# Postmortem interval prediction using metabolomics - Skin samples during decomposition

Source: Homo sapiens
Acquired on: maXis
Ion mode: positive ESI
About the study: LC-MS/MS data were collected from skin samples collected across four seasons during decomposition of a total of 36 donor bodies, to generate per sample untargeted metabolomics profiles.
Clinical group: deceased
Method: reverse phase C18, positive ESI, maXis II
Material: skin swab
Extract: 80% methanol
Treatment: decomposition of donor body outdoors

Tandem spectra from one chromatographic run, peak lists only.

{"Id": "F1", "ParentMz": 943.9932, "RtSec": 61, "data": [[262.112, 49], [306.827, 84], [357.237, 70], [395.465, 44], [534.866, 52], [547.961, 61], [677.983, 96], [721.034, 41], [889.187, 52], [943.998, 999]]}

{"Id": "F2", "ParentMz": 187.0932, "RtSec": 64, "data": [[144.139, 127], [151.072, 72], [169.080, 90], [169.835, 51], [181.952, 66], [187.095, 999]]}

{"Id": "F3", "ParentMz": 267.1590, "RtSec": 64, "data": [[90.951, 138], [200.018, 146], [208.008, 140], [222.159, 92], [249.149, 127], [265.134, 208], [267.160, 999]]}

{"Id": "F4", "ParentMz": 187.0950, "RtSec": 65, "data": [[91.050, 99], [127.071, 112], [128.085, 153], [141.946, 46], [169.087, 132], [181.050, 122], [187.093, 999]]}

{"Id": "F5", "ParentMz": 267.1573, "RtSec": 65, "data": [[99.079, 216], [181.089, 191], [197.001, 291], [207.072, 225], [243.894, 187], [245.050, 237], [249.043, 221], [249.133, 296], [265.253, 225], [267.158, 999]]}

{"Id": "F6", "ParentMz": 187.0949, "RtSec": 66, "data": [[99.047, 999], [101.048, 579], [123.086, 659], [125.963, 750], [126.070, 568], [141.126, 727], [151.073, 727]]}

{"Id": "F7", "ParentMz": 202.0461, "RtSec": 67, "data": [[100.053, 158], [165.024, 171], [165.080, 83], [179.005, 158], [202.048, 999]]}

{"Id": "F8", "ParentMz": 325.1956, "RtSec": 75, "data": [[105.030, 890], [125.093, 342], [227.063, 561], [245.081, 999], [265.233, 903], [265.263, 479], [291.216, 684], [298.963, 534], [313.100, 315], [323.075, 862]]}

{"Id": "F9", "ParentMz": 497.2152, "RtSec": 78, "data": [[149.042, 70], [231.070, 67], [233.070, 64], [261.112, 205], [303.157, 67], [337.106, 999], [338.041, 71], [338.111, 307], [365.124, 118], [397.052, 76]]}

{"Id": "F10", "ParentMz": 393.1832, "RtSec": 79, "data": [[85.061, 133], [105.034, 94], [183.098, 198], [205.086, 96], [205.103, 114], [206.084, 94], [208.017, 123], [233.072, 999], [283.018, 92], [296.092, 154]]}

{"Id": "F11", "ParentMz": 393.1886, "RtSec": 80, "data": [[83.085, 85], [183.100, 154], [193.060, 71], [222.088, 64], [233.034, 78], [233.076, 999], [234.051, 69], [234.081, 173], [250.120, 74], [279.162, 83]]}

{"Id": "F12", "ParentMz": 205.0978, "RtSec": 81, "data": [[130.066, 59], [146.060, 129], [149.085, 61], [160.096, 90], [177.999, 106], [187.071, 127], [188.068, 999], [190.089, 158], [205.101, 506]]}

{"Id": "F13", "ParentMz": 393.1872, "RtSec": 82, "data": [[149.022, 95], [183.099, 228], [188.071, 125], [233.004, 81], [233.046, 114], [233.079, 999], [234.087, 220], [261.111, 97], [327.228, 109], [347.804, 112]]}

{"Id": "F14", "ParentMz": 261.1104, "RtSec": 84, "data": [[125.098, 67], [152.996, 39], [183.074, 8], [203.017, 25], [215.183, 30], [220.900, 32], [233.049, 15], [243.020, 32], [261.110, 999]]}

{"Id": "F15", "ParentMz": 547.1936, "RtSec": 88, "data": [[233.006, 22], [233.073, 100], [265.161, 17], [283.028, 21], [337.005, 21], [337.105, 999], [338.048, 25], [338.107, 188], [339.093, 18], [407.059, 29]]}

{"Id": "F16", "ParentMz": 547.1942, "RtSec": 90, "data": [[233.080, 148], [234.069, 41], [261.105, 21], [327.174, 23], [334.247, 19], [336.997, 33], [337.103, 999], [338.109, 242], [340.077, 20], [439.154, 26]]}

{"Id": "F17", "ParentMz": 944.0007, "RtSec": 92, "data": [[338.109, 106], [477.948, 141], [480.483, 137], [481.211, 85], [527.914, 139], [590.960, 83], [663.347, 97], [678.985, 87], [865.681, 89], [943.990, 999]]}

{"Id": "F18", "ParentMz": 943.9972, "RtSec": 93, "data": [[265.011, 76], [365.121, 135], [463.776, 95], [489.960, 165], [663.309, 84], [706.771, 154], [729.388, 73], [734.393, 144], [850.786, 76], [943.988, 999]]}

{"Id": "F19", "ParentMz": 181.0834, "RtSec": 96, "data": [[105.036, 63], [141.937, 22], [157.971, 48], [159.958, 79], [165.090, 39], [175.032, 39], [181.083, 999]]}

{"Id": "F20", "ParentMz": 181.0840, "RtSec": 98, "data": [[135.063, 13], [141.952, 6], [143.882, 32], [155.054, 30], [157.976, 34], [159.970, 127], [165.093, 24], [181.083, 999]]}

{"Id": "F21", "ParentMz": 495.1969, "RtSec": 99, "data": [[253.098, 110], [275.095, 83], [287.034, 95], [299.069, 59], [311.152, 70], [313.086, 87], [337.102, 999], [338.122, 204], [339.122, 60], [379.003, 109]]}

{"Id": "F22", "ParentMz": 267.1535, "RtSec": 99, "data": [[101.060, 999], [134.050, 456], [235.170, 678], [249.124, 629], [265.242, 641]]}

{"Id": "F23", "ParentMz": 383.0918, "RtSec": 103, "data": [[168.080, 897], [185.037, 753], [221.016, 999], [240.033, 810], [251.128, 897], [313.191, 781], [331.219, 637], [356.046, 622], [365.072, 969], [381.143, 637]]}

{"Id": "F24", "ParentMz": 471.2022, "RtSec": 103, "data": [[233.058, 112], [233.077, 233], [234.076, 135], [261.114, 999], [262.108, 174], [263.083, 106], [265.142, 83], [311.099, 87], [313.157, 93], [358.949, 96]]}

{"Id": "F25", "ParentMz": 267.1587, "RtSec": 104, "data": [[160.983, 152], [187.034, 80], [197.012, 111], [223.059, 77], [237.009, 118], [265.072, 65], [267.158, 999]]}

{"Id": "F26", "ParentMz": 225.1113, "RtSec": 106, "data": [[127.111, 249], [160.104, 166], [179.134, 206], [181.040, 148], [183.053, 206], [202.972, 274], [208.056, 43], [209.938, 90], [225.114, 999]]}

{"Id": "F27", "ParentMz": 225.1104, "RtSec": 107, "data": [[81.066, 51], [95.048, 120], [97.017, 108], [105.033, 95], [135.081, 137], [179.069, 77], [207.127, 75], [209.144, 49], [225.113, 999]]}

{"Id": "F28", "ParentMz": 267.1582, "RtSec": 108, "data": [[105.035, 144], [112.084, 229], [178.950, 233], [183.048, 171], [213.123, 190], [215.006, 183], [223.200, 214], [249.146, 167], [263.085, 179], [267.158, 999]]}

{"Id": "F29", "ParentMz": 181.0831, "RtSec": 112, "data": [[105.033, 999], [110.069, 430], [135.049, 447], [141.030, 351], [146.097, 561], [176.098, 368]]}

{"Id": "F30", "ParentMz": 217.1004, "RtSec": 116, "data": [[99.047, 307], [127.074, 229], [160.995, 251], [181.085, 234], [183.057, 335], [183.074, 290], [183.096, 999], [184.105, 218], [199.104, 357], [201.113, 491]]}

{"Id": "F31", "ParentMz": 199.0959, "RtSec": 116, "data": [[121.103, 712], [141.056, 999], [144.937, 260], [180.108, 671], [181.079, 575], [181.115, 739], [183.096, 821]]}

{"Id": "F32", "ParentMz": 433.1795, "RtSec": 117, "data": [[83.911, 36], [223.084, 153], [224.835, 42], [225.109, 85], [233.030, 62], [233.080, 999], [234.011, 47], [234.085, 269], [303.095, 37], [406.021, 34]]}

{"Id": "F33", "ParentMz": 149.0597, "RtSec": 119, "data": [[105.028, 163], [149.061, 999]]}

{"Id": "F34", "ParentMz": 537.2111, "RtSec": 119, "data": [[207.080, 37], [224.095, 60], [225.115, 134], [303.087, 90], [304.055, 38], [337.104, 999], [338.050, 50], [338.107, 139], [339.114, 39], [348.022, 36]]}

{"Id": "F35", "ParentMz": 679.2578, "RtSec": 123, "data": [[336.980, 23], [337.038, 34], [337.103, 561], [338.113, 144], [365.133, 999], [366.085, 35], [366.139, 202], [367.143, 52], [467.074, 18], [467.165, 32]]}

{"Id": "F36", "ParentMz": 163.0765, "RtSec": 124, "data": [[92.058, 128], [105.035, 636], [163.073, 999]]}

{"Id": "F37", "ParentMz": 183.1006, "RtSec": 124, "data": [[93.078, 301], [97.965, 539], [99.049, 579], [131.973, 389], [139.082, 452], [141.954, 396], [147.075, 999], [159.971, 372], [165.093, 904], [166.096, 444]]}

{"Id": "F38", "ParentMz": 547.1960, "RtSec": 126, "data": [[157.065, 22], [233.076, 116], [234.085, 19], [235.095, 16], [303.089, 25], [337.030, 47], [337.103, 999], [338.111, 147], [339.078, 24], [339.102, 22]]}

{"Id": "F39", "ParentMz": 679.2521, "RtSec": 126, "data": [[219.017, 20], [255.113, 23], [336.978, 33], [337.101, 602], [338.105, 93], [365.136, 999], [365.730, 22], [366.133, 259], [367.149, 60], [662.173, 20]]}

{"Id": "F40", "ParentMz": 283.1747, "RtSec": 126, "data": [[89.058, 702], [133.091, 971], [160.116, 376], [163.115, 365], [177.112, 999], [178.120, 359], [181.158, 449], [215.022, 370], [249.139, 387], [267.062, 399]]}

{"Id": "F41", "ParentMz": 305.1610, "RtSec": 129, "data": [[94.067, 152], [137.055, 210], [145.086, 148], [181.054, 210], [183.050, 126], [209.066, 157], [214.084, 128], [263.017, 155], [267.118, 138], [305.161, 999]]}

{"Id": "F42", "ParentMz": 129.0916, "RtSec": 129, "data": [[83.084, 313], [111.078, 48], [112.089, 194], [114.006, 151], [129.088, 999]]}

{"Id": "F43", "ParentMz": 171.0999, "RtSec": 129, "data": [[97.099, 999], [105.030, 443], [125.094, 784], [147.021, 139]]}

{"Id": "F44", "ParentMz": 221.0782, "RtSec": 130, "data": [[74.959, 405], [105.037, 999], [106.042, 405], [125.086, 495], [136.115, 421], [161.089, 561], [163.068, 479], [170.935, 504], [211.062, 429], [215.043, 512]]}

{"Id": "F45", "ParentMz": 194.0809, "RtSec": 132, "data": [[76.043, 166], [91.058, 999], [139.079, 200], [175.111, 92]]}

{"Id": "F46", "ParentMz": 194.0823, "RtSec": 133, "data": [[76.040, 783], [91.051, 999], [105.032, 327], [121.068, 415], [125.957, 336], [167.057, 551], [175.086, 464], [176.069, 487], [178.982, 320], [194.085, 887]]}

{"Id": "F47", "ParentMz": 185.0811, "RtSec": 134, "data": [[112.033, 98], [123.082, 109], [124.057, 71], [152.972, 113], [161.049, 82], [167.066, 80], [167.105, 146], [168.075, 74], [170.046, 94], [185.083, 999]]}

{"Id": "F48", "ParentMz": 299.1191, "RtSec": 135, "data": [[141.055, 202], [183.067, 311], [185.081, 999], [186.079, 226], [188.041, 198], [209.077, 222], [209.108, 267], [237.026, 280], [277.078, 236], [297.132, 400]]}

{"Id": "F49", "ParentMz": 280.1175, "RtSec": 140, "data": [[91.048, 162], [118.065, 999], [146.064, 232], [148.973, 177], [165.088, 174], [184.051, 182], [223.094, 171], [244.094, 229], [278.195, 188], [280.119, 481]]}

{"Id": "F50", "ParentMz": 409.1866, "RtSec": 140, "data": [[94.052, 83], [160.999, 67], [163.063, 73], [180.088, 104], [233.081, 95], [241.153, 68], [254.977, 88], [340.239, 67], [407.190, 112], [409.185, 999]]}

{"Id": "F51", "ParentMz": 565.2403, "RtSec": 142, "data": [[171.075, 87], [193.085, 84], [251.125, 999], [252.128, 127], [303.088, 103], [337.105, 728], [338.112, 165], [365.143, 160], [366.148, 79], [435.144, 107]]}

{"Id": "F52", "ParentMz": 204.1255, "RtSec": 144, "data": [[98.069, 208], [123.078, 125], [133.058, 116], [159.097, 119], [162.202, 33], [169.085, 267], [187.060, 160], [187.087, 999], [188.117, 157], [204.127, 219]]}

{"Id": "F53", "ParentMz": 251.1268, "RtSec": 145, "data": [[116.108, 170], [121.065, 134], [156.083, 103], [184.097, 170], [210.074, 115], [231.106, 112], [233.199, 100], [234.063, 103], [247.082, 182], [251.129, 999]]}

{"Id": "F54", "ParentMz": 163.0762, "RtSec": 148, "data": [[99.122, 80], [105.029, 256], [105.982, 160], [106.023, 124], [163.073, 999]]}

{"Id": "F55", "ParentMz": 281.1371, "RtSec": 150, "data": [[153.136, 75], [186.016, 92], [211.109, 81], [247.237, 82], [263.197, 81], [263.226, 129], [265.137, 125], [279.093, 118], [279.161, 76], [281.138, 999]]}

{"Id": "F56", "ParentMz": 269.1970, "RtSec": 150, "data": [[112.071, 127], [112.091, 213], [163.081, 63], [179.073, 67], [247.087, 67], [250.122, 65], [251.132, 95], [253.170, 70], [267.167, 65], [269.200, 999]]}

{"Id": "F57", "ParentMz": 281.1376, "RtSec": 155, "data": [[97.065, 862], [163.043, 780], [201.056, 725], [215.020, 808], [223.063, 794], [263.024, 766], [263.247, 999], [265.160, 945], [279.123, 753], [279.167, 766]]}

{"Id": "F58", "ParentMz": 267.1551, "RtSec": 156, "data": [[184.051, 89], [195.035, 87], [207.100, 103], [213.122, 93], [249.096, 113], [249.134, 116], [251.125, 87], [251.162, 137], [263.039, 101], [267.153, 999]]}

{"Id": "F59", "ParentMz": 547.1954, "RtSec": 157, "data": [[159.069, 25], [207.054, 26], [231.052, 25], [233.079, 137], [249.067, 61], [307.111, 24], [337.106, 999], [338.113, 197], [365.113, 25], [371.161, 39]]}

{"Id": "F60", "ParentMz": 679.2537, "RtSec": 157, "data": [[283.064, 26], [337.105, 551], [338.100, 72], [340.140, 19], [365.135, 999], [366.140, 175], [367.090, 19], [367.126, 39], [367.179, 19], [447.116, 19]]}

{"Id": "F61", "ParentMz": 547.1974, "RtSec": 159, "data": [[151.979, 27], [181.052, 18], [233.082, 100], [234.082, 25], [249.067, 36], [337.105, 999], [338.107, 191], [339.113, 47], [365.109, 22], [371.147, 30]]}

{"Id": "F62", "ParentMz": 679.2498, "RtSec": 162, "data": [[249.108, 22], [267.131, 32], [336.983, 19], [337.022, 34], [337.104, 607], [338.111, 88], [365.137, 999], [366.139, 200], [367.149, 18], [367.175, 28]]}

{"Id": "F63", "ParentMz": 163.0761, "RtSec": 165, "data": [[105.032, 432], [106.038, 105], [130.058, 90], [135.083, 156], [149.016, 135], [154.983, 126], [163.078, 999]]}

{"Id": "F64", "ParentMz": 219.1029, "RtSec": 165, "data": [[105.037, 999], [137.014, 270], [160.995, 313], [165.041, 389], [169.070, 184], [176.080, 313], [183.062, 119], [196.050, 313], [197.024, 184], [216.006, 292]]}

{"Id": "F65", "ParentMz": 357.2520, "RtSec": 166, "data": [[105.014, 69], [112.086, 133], [163.072, 79], [191.175, 63], [265.052, 62], [305.114, 71], [355.194, 70], [355.243, 104], [355.290, 104], [357.250, 999]]}

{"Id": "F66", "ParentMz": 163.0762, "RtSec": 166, "data": [[105.031, 624], [130.068, 189], [131.973, 171], [163.072, 999]]}

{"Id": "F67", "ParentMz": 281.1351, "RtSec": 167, "data": [[79.057, 51], [115.074, 49], [149.065, 56], [213.186, 56], [233.079, 65], [241.017, 52], [263.136, 110], [265.147, 72], [265.253, 59], [281.136, 999]]}

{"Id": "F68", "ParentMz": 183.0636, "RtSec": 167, "data": [[97.061, 133], [119.045, 176], [123.044, 136], [125.063, 157], [131.971, 182], [141.005, 145], [141.948, 139], [148.983, 157], [159.969, 230], [183.061, 999]]}

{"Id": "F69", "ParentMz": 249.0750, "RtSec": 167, "data": [[86.059, 322], [150.127, 285], [160.971, 184], [197.005, 184], [219.085, 202], [231.089, 281], [231.123, 198], [233.114, 193], [247.093, 60], [249.079, 999]]}

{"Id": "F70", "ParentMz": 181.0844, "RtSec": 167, "data": [[83.050, 168], [99.035, 208], [107.043, 218], [125.062, 211], [125.095, 158], [163.076, 154], [163.086, 268], [165.083, 295], [179.038, 211], [181.081, 999]]}

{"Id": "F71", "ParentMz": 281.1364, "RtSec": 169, "data": [[97.031, 362], [99.045, 423], [112.088, 472], [137.100, 384], [167.067, 368], [177.090, 412], [259.038, 395], [263.137, 406], [265.139, 999], [279.097, 505]]}

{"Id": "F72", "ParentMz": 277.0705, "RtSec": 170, "data": [[105.033, 622], [107.085, 481], [117.069, 603], [143.109, 594], [157.091, 490], [185.117, 999], [193.097, 754], [230.084, 650], [243.162, 792], [259.155, 942]]}

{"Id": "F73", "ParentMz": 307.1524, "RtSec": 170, "data": [[105.033, 180], [127.043, 85], [175.082, 98], [181.124, 90], [221.122, 98], [232.076, 125], [265.021, 88], [280.976, 87], [286.994, 95], [307.153, 999]]}

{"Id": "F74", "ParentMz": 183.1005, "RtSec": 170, "data": [[109.098, 180], [123.050, 199], [127.030, 139], [134.996, 142], [142.960, 139], [162.052, 142], [165.059, 158], [165.089, 193], [177.943, 136], [183.098, 999]]}

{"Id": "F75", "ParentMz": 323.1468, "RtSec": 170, "data": [[132.108, 999], [148.126, 916], [157.017, 690], [167.066, 868], [181.039, 702], [181.171, 904], [196.992, 737], [213.170, 749], [233.003, 702], [321.148, 928]]}

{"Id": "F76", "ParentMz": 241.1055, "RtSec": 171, "data": [[117.057, 124], [157.124, 122], [164.081, 254], [187.031, 135], [205.119, 128], [205.159, 141], [207.125, 173], [215.021, 201], [229.067, 143], [241.106, 999]]}

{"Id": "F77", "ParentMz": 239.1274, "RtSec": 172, "data": [[104.947, 96], [105.034, 453], [113.063, 90], [163.072, 999], [164.080, 88], [165.066, 77], [176.103, 92], [182.091, 105], [191.029, 94], [231.071, 146]]}

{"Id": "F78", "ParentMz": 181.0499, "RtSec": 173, "data": [[105.033, 98], [105.056, 40], [111.044, 96], [123.083, 117], [134.087, 108], [135.944, 42], [139.972, 162], [159.971, 91], [177.985, 111], [181.046, 999]]}

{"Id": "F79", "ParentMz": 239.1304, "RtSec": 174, "data": [[105.032, 235], [117.067, 145], [117.095, 161], [153.095, 127], [163.035, 153], [163.075, 999], [164.086, 131], [179.060, 113], [209.101, 119], [211.064, 125]]}

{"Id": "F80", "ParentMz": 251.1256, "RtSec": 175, "data": [[125.021, 118], [158.049, 118], [160.082, 120], [163.108, 126], [169.106, 158], [171.114, 120], [185.102, 231], [187.078, 115], [225.106, 316], [251.124, 999]]}

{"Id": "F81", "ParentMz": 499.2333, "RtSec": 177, "data": [[156.143, 42], [181.047, 280], [185.115, 98], [233.074, 69], [267.155, 104], [268.157, 40], [271.149, 45], [283.076, 48], [337.105, 999], [338.096, 232]]}

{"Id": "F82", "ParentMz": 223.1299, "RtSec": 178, "data": [[133.105, 27], [137.055, 30], [139.078, 28], [157.043, 41], [163.134, 44], [165.079, 29], [204.056, 17], [205.124, 89], [221.124, 26], [223.132, 999]]}

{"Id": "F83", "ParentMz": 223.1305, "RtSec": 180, "data": [[99.044, 21], [103.043, 63], [105.016, 66], [188.121, 44], [202.062, 81], [207.138, 52], [208.031, 27], [217.064, 58], [221.084, 104], [223.130, 999]]}

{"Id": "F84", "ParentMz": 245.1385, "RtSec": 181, "data": [[125.097, 452], [153.094, 355], [189.101, 346], [198.116, 360], [198.189, 999], [200.189, 298], [203.121, 327], [227.125, 557], [229.112, 307], [229.144, 514]]}

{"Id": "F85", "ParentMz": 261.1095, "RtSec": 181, "data": [[81.032, 31], [183.132, 54], [225.118, 32], [227.112, 28], [227.134, 61], [227.173, 35], [229.069, 32], [245.074, 34], [245.136, 139], [261.110, 999]]}

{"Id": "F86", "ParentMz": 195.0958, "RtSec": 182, "data": [[91.053, 118], [97.025, 99], [105.032, 135], [135.120, 104], [153.932, 62], [154.084, 92], [176.095, 83], [177.035, 71], [179.109, 159], [195.100, 999]]}

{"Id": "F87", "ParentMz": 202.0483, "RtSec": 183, "data": [[99.088, 141], [125.063, 119], [166.964, 81], [167.105, 110], [202.050, 999]]}

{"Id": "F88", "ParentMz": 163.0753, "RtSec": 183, "data": [[83.090, 151], [105.033, 210], [106.025, 78], [107.070, 476], [107.103, 42], [136.050, 127], [149.012, 148], [154.995, 160], [163.078, 999]]}

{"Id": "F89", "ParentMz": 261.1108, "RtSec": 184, "data": [[99.048, 565], [190.116, 503], [199.101, 434], [200.991, 457], [207.136, 573], [225.150, 999], [226.158, 511], [227.123, 650], [227.160, 441], [243.162, 426]]}

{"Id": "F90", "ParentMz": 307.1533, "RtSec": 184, "data": [[107.081, 54], [152.069, 62], [189.116, 58], [208.193, 70], [252.157, 57], [264.075, 57], [269.215, 57], [289.139, 57], [305.141, 138], [307.153, 999]]}

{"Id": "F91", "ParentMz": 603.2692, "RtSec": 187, "data": [[245.071, 151], [261.073, 219], [261.116, 136], [263.084, 167], [265.102, 146], [265.148, 169], [337.102, 157], [365.137, 999], [415.101, 140], [415.165, 390]]}

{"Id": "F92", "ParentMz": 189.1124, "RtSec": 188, "data": [[99.079, 267], [125.095, 501], [131.974, 256], [143.107, 241], [171.057, 145], [171.076, 264], [171.102, 877], [189.115, 999]]}

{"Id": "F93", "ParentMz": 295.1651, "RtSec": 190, "data": [[117.001, 71], [121.011, 70], [121.042, 205], [139.056, 82], [191.122, 96], [213.161, 70], [249.149, 68], [277.155, 360], [278.161, 75], [295.167, 999]]}

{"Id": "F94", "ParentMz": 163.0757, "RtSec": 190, "data": [[89.062, 130], [101.101, 99], [105.034, 229], [107.067, 218], [122.017, 119], [163.078, 999]]}

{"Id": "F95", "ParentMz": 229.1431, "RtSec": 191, "data": [[109.104, 999], [110.095, 456], [149.054, 382], [165.118, 483], [173.125, 510], [181.951, 355], [182.075, 469], [183.087, 396], [197.007, 429], [211.092, 483]]}

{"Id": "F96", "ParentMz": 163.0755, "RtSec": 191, "data": [[105.032, 613], [106.037, 86], [107.068, 60], [108.075, 132], [163.078, 999]]}

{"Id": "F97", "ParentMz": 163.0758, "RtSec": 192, "data": [[89.065, 122], [101.097, 116], [102.091, 138], [105.033, 594], [107.071, 305], [122.016, 122], [148.104, 94], [163.078, 999]]}

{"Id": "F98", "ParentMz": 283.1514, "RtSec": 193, "data": [[99.051, 100], [124.043, 65], [125.091, 80], [149.053, 79], [161.138, 75], [171.147, 68], [239.091, 79], [264.245, 66], [281.139, 73], [283.151, 999]]}

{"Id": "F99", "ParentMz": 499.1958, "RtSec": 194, "data": [[161.097, 64], [261.109, 120], [268.754, 61], [291.163, 71], [313.209, 60], [337.109, 251], [338.091, 104], [452.197, 75], [497.325, 61], [499.192, 999]]}

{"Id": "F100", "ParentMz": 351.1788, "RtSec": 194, "data": [[85.031, 62], [179.039, 73], [181.059, 61], [276.206, 71], [333.133, 80], [333.178, 99], [335.180, 74], [349.164, 108], [349.201, 118], [351.182, 999]]}

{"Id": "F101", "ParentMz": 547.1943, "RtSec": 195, "data": [[181.048, 53], [182.052, 16], [185.082, 20], [233.080, 115], [335.134, 16], [337.016, 22], [337.105, 999], [338.109, 217], [339.116, 28], [343.102, 22]]}

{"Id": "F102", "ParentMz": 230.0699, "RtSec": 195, "data": [[105.034, 999], [149.065, 232], [150.038, 95], [150.066, 148], [160.990, 141], [197.013, 315], [207.063, 136], [212.101, 314], [215.026, 397], [230.070, 624]]}

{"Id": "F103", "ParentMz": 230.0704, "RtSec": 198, "data": [[94.997, 155], [105.032, 999], [106.036, 216], [149.066, 452], [150.065, 228], [160.994, 309], [179.007, 191], [197.017, 377], [212.098, 274], [215.024, 518]]}

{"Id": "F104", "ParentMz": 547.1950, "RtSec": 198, "data": [[233.077, 150], [234.083, 29], [336.990, 20], [337.105, 999], [337.179, 12], [338.108, 223], [339.116, 37], [339.150, 12]]}

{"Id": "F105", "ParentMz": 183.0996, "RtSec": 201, "data": [[99.042, 170], [125.059, 177], [125.083, 139], [131.969, 110], [137.122, 115], [147.065, 182], [159.972, 170], [166.095, 151], [179.107, 134], [183.099, 999]]}

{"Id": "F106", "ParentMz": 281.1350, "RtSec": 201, "data": [[81.072, 500], [95.085, 446], [117.093, 432], [163.109, 472], [187.087, 412], [207.146, 432], [221.117, 655], [227.129, 412], [245.136, 472], [281.132, 999]]}

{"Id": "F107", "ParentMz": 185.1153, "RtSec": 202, "data": [[121.979, 33], [127.079, 135], [137.091, 165], [138.063, 162], [143.962, 187], [160.964, 80], [163.118, 112], [167.109, 250], [185.114, 999]]}

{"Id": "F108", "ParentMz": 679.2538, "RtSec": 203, "data": [[335.142, 33], [335.178, 55], [336.171, 29], [337.105, 456], [338.107, 81], [365.047, 36], [365.134, 999], [365.198, 46], [366.144, 203], [367.149, 43]]}

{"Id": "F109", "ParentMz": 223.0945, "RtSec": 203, "data": [[105.035, 168], [108.046, 70], [113.059, 58], [163.126, 98], [179.002, 74], [195.137, 91], [205.129, 87], [207.143, 56], [217.067, 88], [223.092, 999]]}

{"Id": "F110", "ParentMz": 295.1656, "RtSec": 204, "data": [[99.025, 193], [159.117, 227], [211.136, 260], [215.021, 219], [261.148, 219], [277.150, 662], [279.202, 252], [293.171, 209], [293.196, 216], [295.167, 999]]}

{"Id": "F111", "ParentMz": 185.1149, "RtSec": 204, "data": [[105.030, 184], [111.085, 148], [139.113, 154], [163.120, 134], [168.093, 134], [185.115, 999]]}

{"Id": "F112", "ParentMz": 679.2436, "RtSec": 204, "data": [[101.064, 42], [335.181, 52], [337.105, 842], [337.203, 69], [338.103, 247], [351.178, 78], [365.137, 999], [366.111, 127], [366.143, 295], [367.149, 75]]}

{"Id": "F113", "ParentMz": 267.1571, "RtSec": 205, "data": [[161.989, 57], [167.020, 50], [169.072, 52], [175.094, 64], [185.104, 71], [245.138, 57], [251.152, 56], [263.062, 70], [265.254, 52], [267.156, 999]]}

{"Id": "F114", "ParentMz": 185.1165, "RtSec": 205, "data": [[93.067, 136], [97.063, 158], [159.085, 129], [163.114, 122], [167.105, 129], [169.086, 105], [181.024, 119], [181.105, 124], [181.923, 102], [185.115, 999]]}

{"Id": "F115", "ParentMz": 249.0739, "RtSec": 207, "data": [[129.053, 378], [129.087, 80], [167.030, 47], [185.083, 69], [197.005, 56], [220.093, 40], [231.183, 35], [232.129, 48], [247.244, 37], [249.073, 999]]}

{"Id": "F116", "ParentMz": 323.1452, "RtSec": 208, "data": [[107.050, 590], [121.054, 599], [181.056, 609], [181.122, 542], [239.153, 828], [261.197, 542], [264.122, 571], [289.184, 780], [321.181, 999], [321.229, 704]]}

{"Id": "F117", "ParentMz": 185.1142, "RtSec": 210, "data": [[94.070, 172], [95.088, 150], [97.099, 140], [109.064, 182], [111.116, 195], [135.973, 147], [139.112, 330], [163.116, 295], [181.038, 150], [185.114, 999]]}

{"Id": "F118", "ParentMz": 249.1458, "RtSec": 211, "data": [[111.058, 112], [164.073, 140], [181.159, 64], [198.009, 120], [203.042, 140], [220.102, 110], [221.114, 148], [231.089, 102], [245.113, 99], [249.143, 999]]}
